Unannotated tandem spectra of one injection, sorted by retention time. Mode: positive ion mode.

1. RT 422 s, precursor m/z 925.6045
925.606 100
923.540 1
923.010 1
922.003 3
854.580 2
853.585 2
764.987 1
762.861 1
751.428 1
682.095 1
675.290 1
661.414 1
644.013 1
584.835 1
564.790 1
559.031 1
556.055 1
549.764 1
532.345 1
518.312 1
495.350 1
462.260 1
430.282 1
427.281 1
389.248 1
387.244 1
337.206 1
310.243 1
302.145 2
301.142 4
216.153 1
175.032 1
152.059 1
131.065 3
117.089 1
116.127 1

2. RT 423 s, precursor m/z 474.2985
474.297 100
447.291 10
438.786 17
438.286 45
407.230 6
385.215 7
375.149 6
345.190 8
341.203 12
337.220 6
335.186 10
329.129 6
297.064 10
294.239 6
283.261 6
271.161 6
257.146 6
253.132 6
230.118 6
229.197 8
218.901 6
201.094 6
194.112 6
187.154 8
185.150 5
174.089 6
166.094 8
165.092 10
149.131 6
149.097 8
145.094 9
133.065 7
131.070 10
129.075 6
97.060 5
93.066 12

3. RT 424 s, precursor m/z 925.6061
925.607 100
923.693 2
923.319 2
923.032 2
922.005 5
854.609 2
853.581 2
788.009 1
753.703 1
688.261 1
681.835 1
668.730 1
618.864 1
618.705 1
579.052 2
552.050 2
521.226 1
514.265 2
498.146 2
477.424 1
442.829 1
432.764 2
427.285 2
353.213 1
346.894 2
345.196 1
341.217 2
313.951 2
302.145 3
301.145 2
259.242 2
253.193 2
159.003 2
157.131 2
133.101 1
131.074 2

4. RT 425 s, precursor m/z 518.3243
518.325 100
515.364 14
515.322 18
491.282 8
490.321 7
489.844 6
489.326 11
484.132 6
482.798 11
482.316 11
477.224 7
450.261 6
449.247 8
427.232 7
378.047 7
353.206 8
350.874 7
347.220 7
331.188 6
317.154 9
313.135 6
259.962 6
243.082 7
225.148 6
202.166 7
200.077 7
198.113 7
184.067 8
163.158 7
152.108 8
145.021 6
137.133 6
137.059 7
123.046 6
117.984 6
93.070 7

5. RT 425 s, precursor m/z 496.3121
496.310 100
480.308 5
473.259 4
467.312 11
463.283 5
449.692 5
449.255 16
431.254 9
416.314 4
413.233 6
400.909 5
390.214 6
384.167 5
375.265 7
367.189 5
361.681 4
354.312 4
343.360 4
301.149 9
289.147 6
270.056 4
269.191 5
269.119 5
257.893 5
219.145 7
197.131 5
175.138 7
168.091 5
159.118 5
155.010 11
149.100 5
125.048 5
124.038 8
97.104 5
90.949 5
78.915 5

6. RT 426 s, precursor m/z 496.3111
496.311 100
494.293 6
467.810 9
467.308 7
449.255 8
447.299 5
435.942 5
431.245 11
429.301 5
413.234 7
401.263 4
389.208 6
378.739 4
374.807 4
369.365 4
365.186 4
360.853 4
355.717 5
331.144 4
279.147 4
253.193 4
231.084 4
225.127 4
192.052 6
189.061 4
187.013 5
155.009 11
154.093 4
129.056 4
124.165 4
119.020 4
97.887 4

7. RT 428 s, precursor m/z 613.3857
613.384 100
611.393 4
611.350 6
578.882 7
578.373 18
577.877 26
577.434 3
577.372 52
569.728 3
539.922 3
526.194 3
519.324 3
472.809 3
439.231 4
427.351 3
405.303 3
402.219 3
363.194 3
357.282 3
337.112 4
335.128 5
332.226 6
319.300 3
301.137 4
283.171 5
269.132 3
259.137 4
243.140 5
230.927 3
150.078 3
147.042 3
135.116 4
131.069 8
117.089 6
108.086 3
103.078 3

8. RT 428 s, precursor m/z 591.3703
591.371 100
588.707 3
556.869 8
556.362 7
555.951 3
555.859 39
555.427 5
555.360 33
550.878 3
526.858 3
526.352 4
511.289 4
489.356 3
487.282 4
468.294 3
461.701 3
442.307 3
435.477 3
410.483 4
409.331 3
403.237 4
359.401 3
343.864 3
319.669 3
319.221 3
313.211 4
311.168 3
301.151 4
260.751 3
247.134 3
230.123 3
165.097 3
146.161 3
131.073 4
119.084 3
117.037 3

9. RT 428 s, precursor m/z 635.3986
635.398 100
633.443 4
632.449 4
616.445 4
611.979 4
600.880 5
600.382 16
599.894 31
599.615 3
599.391 43
581.619 4
474.362 4
462.256 4
413.274 4
399.179 4
378.143 3
361.877 4
355.273 4
353.203 6
335.190 8
331.235 5
313.195 5
273.217 4
261.150 4
259.137 6
259.024 4
247.204 4
222.907 4
219.092 4
209.121 3
199.110 3
191.017 4
171.107 3
165.091 4
131.070 7
107.090 4

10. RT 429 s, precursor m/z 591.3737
591.375 100
563.367 3
556.911 5
556.869 8
556.457 4
556.369 14
555.866 31
555.361 53
533.678 4
533.357 3
531.330 3
526.834 4
461.280 3
459.310 3
426.263 4
385.221 3
375.247 3
361.153 3
357.235 5
356.273 4
341.279 4
301.141 4
291.238 5
278.216 3
271.142 3
265.094 3
259.140 3
250.978 4
230.120 7
226.993 3
219.037 3
193.101 3
163.151 3
148.010 3
138.052 4
131.072 7

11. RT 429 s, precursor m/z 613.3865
613.385 100
578.874 3
578.380 15
577.879 31
577.521 3
577.378 32
573.366 4
560.355 3
557.573 3
549.342 3
548.861 3
548.345 3
487.767 3
385.228 4
337.106 4
336.127 3
332.224 3
331.895 3
331.224 5
327.150 3
323.264 3
319.226 5
301.139 4
297.122 3
250.135 3
219.178 3
203.147 3
201.095 6
198.139 3
185.103 3
147.115 4
145.108 4
131.069 5
117.089 3
107.088 3
50.023 3

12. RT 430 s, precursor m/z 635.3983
635.398 100
633.403 7
633.370 5
606.915 4
606.391 6
602.355 4
601.402 5
600.399 16
599.890 13
599.388 22
574.393 6
554.348 4
539.980 5
491.559 5
413.745 4
403.140 5
375.252 5
360.218 4
357.232 25
353.200 8
347.215 5
339.228 10
337.218 5
326.219 5
321.212 6
313.244 5
302.143 4
301.135 6
290.129 5
287.234 5
201.100 5
187.093 5
177.167 5
151.113 6
146.106 5
117.090 7

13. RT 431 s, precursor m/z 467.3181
467.317 100
465.303 1
464.309 2
460.192 1
436.099 1
429.302 2
407.210 1
394.201 2
393.194 1
376.016 1
375.242 2
357.237 2
357.181 1
339.220 2
331.159 1
329.890 1
321.208 2
318.251 6
317.246 12
274.236 1
271.177 1
268.102 1
261.188 1
260.186 1
239.145 1
233.065 1
201.165 1
185.052 1
178.996 1
147.084 1
135.112 1
123.116 1
101.046 1
100.087 1
98.110 1
95.097 1

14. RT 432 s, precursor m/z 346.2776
346.275 100
338.208 3
318.222 3
305.250 3
280.275 3
274.079 4
271.089 3
270.886 4
267.192 4
257.080 3
255.152 6
254.045 4
246.160 3
241.124 3
219.069 3
213.087 4
210.206 4
210.071 3
199.149 3
182.130 3
180.086 4
179.148 3
179.026 4
174.047 3
167.995 3
165.094 3
151.082 4
136.113 4
134.881 4
131.083 4
126.993 4
124.009 5
123.013 4
105.001 3
84.963 4
50.945 3

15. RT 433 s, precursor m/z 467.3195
467.318 100
465.338 5
465.294 4
464.310 4
422.194 4
374.058 4
362.243 6
362.030 4
342.197 4
340.229 4
339.233 7
339.112 4
317.252 15
298.889 4
291.186 4
267.098 4
260.136 4
244.224 5
242.094 4
228.147 4
204.146 4
203.116 4
199.106 4
195.119 4
177.123 4
171.117 4
167.087 4
152.083 5
150.099 4
149.096 10
139.058 4
137.093 4
128.111 4
125.105 5
109.098 4
91.051 5

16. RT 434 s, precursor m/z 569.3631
569.362 100
541.371 2
540.866 3
540.360 5
535.313 3
534.357 4
533.846 4
533.351 5
533.297 2
525.688 2
517.291 2
509.282 2
494.844 2
447.246 2
419.223 2
404.239 2
366.079 2
361.182 3
332.705 2
331.216 4
303.149 3
300.901 2
265.196 2
248.087 2
233.169 3
213.163 2
200.106 2
193.085 2
189.171 2
148.914 2
139.080 2
130.083 2
117.092 3
109.104 2
81.072 3

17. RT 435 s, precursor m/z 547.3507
547.348 100
545.355 4
518.841 4
518.348 3
514.310 3
512.333 3
511.841 6
511.337 11
508.345 3
491.290 5
440.953 3
433.246 3
423.177 3
378.947 3
365.178 3
363.212 3
346.248 3
345.238 5
321.242 4
317.164 3
289.211 3
284.157 3
258.117 3
225.893 3
223.132 3
213.094 3
184.075 8
182.097 3
175.042 3
135.126 3
117.091 4
108.089 3
104.110 4
103.042 3
87.049 3
81.072 3

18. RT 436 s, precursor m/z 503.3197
503.318 100
501.315 6
487.329 5
469.309 2
468.820 4
468.311 10
467.810 37
467.308 54
385.229 4
359.873 3
346.273 3
342.877 2
335.038 3
329.894 5
327.181 3
319.193 3
293.136 3
263.252 3
257.197 3
230.115 4
225.044 3
217.078 3
203.091 3
202.995 2
194.111 3
189.140 3
187.155 3
183.184 3
181.083 3
177.074 3
177.050 4
148.063 3
142.955 3
132.103 3
131.073 7
124.045 3

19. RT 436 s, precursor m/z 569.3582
569.358 100
567.813 2
567.141 2
541.859 2
540.856 5
540.354 5
534.354 2
533.850 5
533.348 3
477.258 3
445.327 3
432.272 2
407.259 2
395.799 2
392.180 2
371.282 2
361.181 4
329.219 2
327.213 2
303.135 2
302.097 2
301.137 4
292.225 2
291.228 2
259.139 2
249.097 2
218.869 2
201.099 3
193.020 2
182.152 2
165.089 2
161.136 2
160.117 2
109.099 2
103.039 2
85.064 2

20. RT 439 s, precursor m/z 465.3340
465.332 100
463.299 21
447.333 8
419.248 8
389.256 8
382.275 8
381.271 11
373.230 7
365.144 11
351.001 8
328.930 7
324.249 7
317.261 7
317.158 6
315.228 6
313.212 11
291.890 7
275.206 9
267.917 7
230.926 6
199.135 8
189.125 7
181.072 8
177.129 6
177.090 7
175.095 6
163.090 8
161.128 6
158.009 6
149.095 6
135.081 6
133.085 6
130.082 7
116.074 6
107.084 6
97.098 6

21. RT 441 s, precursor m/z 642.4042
642.403 100
640.412 3
639.404 6
634.239 4
629.656 3
626.451 3
625.399 4
607.401 14
606.895 27
606.393 42
605.407 3
517.167 3
457.839 3
457.503 4
430.297 3
375.244 5
355.218 3
346.273 7
343.218 7
334.179 4
321.238 7
321.198 4
299.211 3
223.129 3
194.090 3
181.081 4
147.123 4
145.102 4
131.068 10
130.061 4
117.090 7
115.080 3
103.079 5
97.062 6
96.088 3
86.101 3

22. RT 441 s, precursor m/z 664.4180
664.419 100
662.480 6
662.400 5
661.463 4
661.403 4
629.908 4
629.411 13
628.909 31
628.409 66
621.522 4
620.368 5
613.366 4
568.862 4
463.710 4
458.830 4
443.263 4
419.497 4
415.184 4
405.787 4
383.208 6
375.276 4
365.227 6
365.200 7
365.106 4
357.301 4
346.264 4
339.216 8
259.126 4
251.071 4
233.189 4
230.115 8
195.947 5
131.068 10
117.093 4
81.073 4
81.030 5

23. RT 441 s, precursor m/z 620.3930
620.391 100
617.413 3
585.884 6
585.380 7
584.878 27
584.379 43
584.271 3
558.016 12
541.011 5
540.009 45
504.265 3
478.982 4
477.988 16
475.994 7
455.985 9
415.965 4
413.977 3
411.971 4
393.968 8
353.954 4
351.964 6
347.271 5
347.210 3
346.272 7
333.942 4
321.238 12
311.947 5
301.144 4
297.239 8
295.171 3
232.923 4
229.926 3
167.019 4
135.118 3
131.069 6
125.992 3

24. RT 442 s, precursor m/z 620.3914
620.391 100
585.887 6
585.388 9
584.882 25
584.380 47
565.358 3
558.016 7
541.014 6
540.007 28
477.989 14
475.991 4
457.979 4
455.987 8
413.978 6
393.975 6
357.251 4
355.219 4
354.936 6
346.270 5
345.238 4
345.199 3
329.956 3
322.240 11
321.239 31
311.950 3
309.954 3
301.132 4
297.241 15
293.199 3
292.923 4
290.928 5
289.948 5
204.974 3
167.998 4
131.072 11
103.077 4

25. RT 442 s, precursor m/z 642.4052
642.404 100
607.893 5
607.396 16
607.136 4
606.891 15
606.395 39
549.283 4
545.404 3
469.363 4
433.181 3
366.136 5
356.220 5
355.197 4
346.271 15
344.224 4
343.220 14
342.218 4
329.204 4
323.263 5
321.240 7
319.220 4
315.175 4
314.265 4
313.212 4
277.257 3
261.143 4
239.152 4
185.039 4
177.140 3
131.070 4
125.097 4
117.094 3
111.101 3
109.105 4
103.079 4
99.078 3

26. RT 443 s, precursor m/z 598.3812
598.380 100
596.371 5
595.389 5
588.547 3
564.388 5
563.879 7
563.372 17
562.868 30
562.635 3
562.369 29
533.348 4
528.727 3
526.919 3
390.174 4
322.242 5
321.242 11
309.197 5
301.137 5
297.239 6
281.246 4
279.232 3
279.180 4
263.234 5
208.059 4
207.070 4
195.115 3
194.101 3
193.125 3
190.054 4
182.119 3
164.925 3
162.055 6
141.127 5
131.074 5
103.077 5
96.990 3

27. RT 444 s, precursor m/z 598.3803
598.379 100
596.377 2
565.418 2
564.369 3
563.875 4
563.374 7
562.871 14
562.367 36
559.338 2
533.850 2
439.268 2
409.142 2
385.223 3
381.199 3
374.222 2
357.252 2
346.686 2
328.235 3
321.238 6
311.255 2
309.206 3
299.254 3
297.245 3
288.163 2
273.220 3
271.144 2
230.112 2
163.058 2
162.052 3
161.096 2
141.072 3
131.072 3
117.093 2
108.084 3
101.079 2
85.062 2

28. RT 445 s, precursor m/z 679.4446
679.439 100
677.436 7
676.429 5
676.024 3
655.716 3
621.066 3
618.404 3
612.919 3
578.211 3
551.406 3
492.253 3
491.151 3
451.198 3
424.147 3
389.265 3
386.287 3
369.216 3
355.272 4
353.291 3
350.238 3
337.651 4
315.168 3
314.205 3
279.230 5
223.082 3
194.124 3
177.111 3
159.116 3
155.094 3
137.103 3
133.104 3
131.088 3
117.090 3
111.108 3
103.075 3
103.043 3

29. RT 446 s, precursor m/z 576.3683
576.366 100
573.854 6
548.378 5
547.859 5
547.359 4
541.865 5
541.359 11
540.920 5
540.857 19
540.426 6
540.359 35
539.326 5
531.392 4
530.947 4
519.335 6
495.147 5
467.318 4
449.224 4
377.278 4
362.879 4
327.176 4
313.200 5
309.255 8
309.230 5
301.141 9
251.204 4
209.072 4
201.101 4
195.064 4
171.107 4
131.069 9
129.066 4
115.046 4

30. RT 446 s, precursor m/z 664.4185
664.418 100
662.477 4
662.399 27
636.412 2
635.919 3
635.418 3
628.414 6
608.684 3
518.661 2
449.262 3
435.730 3
389.253 3
386.891 3
370.417 3
346.950 3
341.208 2
337.202 3
336.170 3
325.206 2
319.135 3
301.140 4
294.256 3
294.191 2
251.109 3
241.198 3
231.099 2
227.178 3
191.104 3
175.114 3
168.171 2
157.112 3
149.127 2
144.075 3
131.075 3
108.086 3
97.066 3

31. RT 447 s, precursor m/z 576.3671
576.366 100
547.862 3
547.359 6
541.857 6
540.853 15
540.354 14
478.258 3
458.439 3
418.813 3
418.313 3
390.213 3
384.818 3
374.241 3
348.157 3
340.679 3
340.147 3
339.199 3
329.219 3
327.231 3
309.235 3
301.141 3
272.164 3
201.101 3
195.111 3
187.084 3
175.093 3
166.099 3
165.119 3
165.084 3
137.059 3
131.068 5
119.072 3
118.098 4
117.090 7
105.972 3
103.035 3

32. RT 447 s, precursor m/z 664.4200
664.419 100
662.398 31
661.459 6
661.401 4
660.474 4
643.401 4
635.909 10
635.423 12
629.901 4
628.903 6
628.399 12
627.422 5
603.398 7
588.654 4
549.318 5
533.231 5
523.312 4
520.265 4
421.111 5
349.184 4
336.217 4
327.263 6
325.201 4
319.133 7
317.257 4
291.280 4
273.102 5
253.193 4
196.130 4
195.105 4
193.140 4
186.123 4
177.114 5
135.115 4
131.079 5
123.026 4

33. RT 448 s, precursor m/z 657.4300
657.428 100
655.411 5
654.514 5
654.392 9
653.900 10
649.962 5
622.841 5
481.337 5
457.326 5
442.345 5
435.780 5
433.807 5
427.828 5
421.091 5
389.716 5
378.735 5
369.189 6
359.206 5
332.158 5
327.235 5
323.870 5
315.203 5
300.154 7
263.123 5
240.914 6
218.037 5
214.145 6
199.880 5
175.130 5
175.101 5
133.089 6
128.074 5
113.135 6
88.049 6
87.045 10
64.942 5

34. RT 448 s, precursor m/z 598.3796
598.381 100
584.077 1
570.885 2
570.375 2
569.878 3
569.380 6
563.382 2
562.871 3
562.367 4
535.305 1
509.103 1
419.225 1
403.357 1
361.187 2
343.221 1
322.265 2
319.268 1
311.191 1
309.239 1
297.239 1
231.099 1
155.146 1
147.066 1
117.090 3
103.041 2
99.082 1

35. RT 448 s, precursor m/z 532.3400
532.340 100
530.352 4
530.294 6
520.301 4
497.833 8
497.693 4
497.406 4
497.335 19
496.916 4
496.831 55
496.331 93
496.269 6
489.380 4
467.316 4
461.535 4
443.278 4
409.279 4
402.335 4
343.400 4
337.204 4
317.179 4
287.900 5
240.104 4
202.177 4
194.111 4
181.134 5
163.143 4
151.048 7
131.074 4
109.107 4
99.080 4
90.955 4
85.064 5
46.999 4

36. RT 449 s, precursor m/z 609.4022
607.453 69
606.867 26
606.410 20
606.362 71
573.326 25
558.872 20
551.714 21
548.055 22
519.275 22
491.271 19
463.252 34
429.291 30
406.293 19
405.212 30
347.170 39
337.223 34
334.248 27
333.239 100
322.277 24
309.176 19
302.145 36
296.230 24
293.183 20
289.128 29
284.853 21
271.112 21
233.116 19
196.095 20
191.185 21
175.132 26
167.054 20
117.111 20
117.090 22
113.019 20
103.076 19
103.038 46

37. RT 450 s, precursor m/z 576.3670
576.366 100
549.366 1
549.320 2
548.367 2
547.863 5
547.361 5
540.357 2
493.288 1
491.285 1
487.315 1
452.305 1
433.240 3
383.240 1
375.200 2
370.872 1
361.881 1
354.207 1
347.208 1
339.942 1
334.245 2
333.244 1
319.229 1
317.193 1
317.154 1
313.200 1
291.002 1
254.866 1
253.217 2
217.191 1
201.183 1
139.077 1
131.065 1
117.091 1
108.084 1
103.040 1
95.089 1

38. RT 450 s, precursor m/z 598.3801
598.379 100
596.457 2
595.451 5
593.346 2
574.474 2
570.372 3
569.878 3
569.373 5
568.427 2
562.867 2
562.362 2
543.003 2
535.310 2
424.242 1
381.832 1
361.179 3
357.748 2
351.105 2
333.234 2
332.945 2
313.267 2
311.217 2
303.135 3
301.145 1
291.231 2
285.141 2
270.226 2
197.135 1
190.114 1
177.116 1
159.071 2
157.117 2
136.125 1
133.094 1
103.040 2
99.085 2

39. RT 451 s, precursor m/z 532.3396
532.340 100
515.375 4
506.841 4
502.441 4
497.844 5
497.335 9
496.829 51
496.499 4
496.330 47
477.107 4
467.322 8
431.392 4
424.360 3
393.193 3
389.242 7
371.190 3
347.175 4
333.241 5
315.157 4
311.189 3
294.720 3
253.047 4
205.045 3
194.101 4
181.084 4
171.106 4
165.086 4
132.993 4
132.073 6
123.126 3
117.093 6
99.078 3

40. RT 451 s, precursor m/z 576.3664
576.366 100
573.350 1
555.995 1
549.350 1
548.878 1
548.366 2
547.866 2
547.365 6
541.358 2
540.855 2
540.358 2
532.818 1
525.352 2
487.831 2
392.846 1
391.849 1
375.205 2
325.217 1
320.160 1
317.162 3
301.141 3
288.940 1
228.081 1
226.085 1
224.093 1
196.090 1
168.081 1
147.116 2
133.103 1
117.093 3
108.084 1
94.074 1

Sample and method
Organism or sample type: Mus musculus
Mass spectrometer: maXis
Sample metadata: method: C18 reverse phase, positive ESI LC-MS/MS; treatment: 2FL in drinking water; time: day of treatment: d4; material: feces; treatment stage: Treatment
Tags: Metabolomics
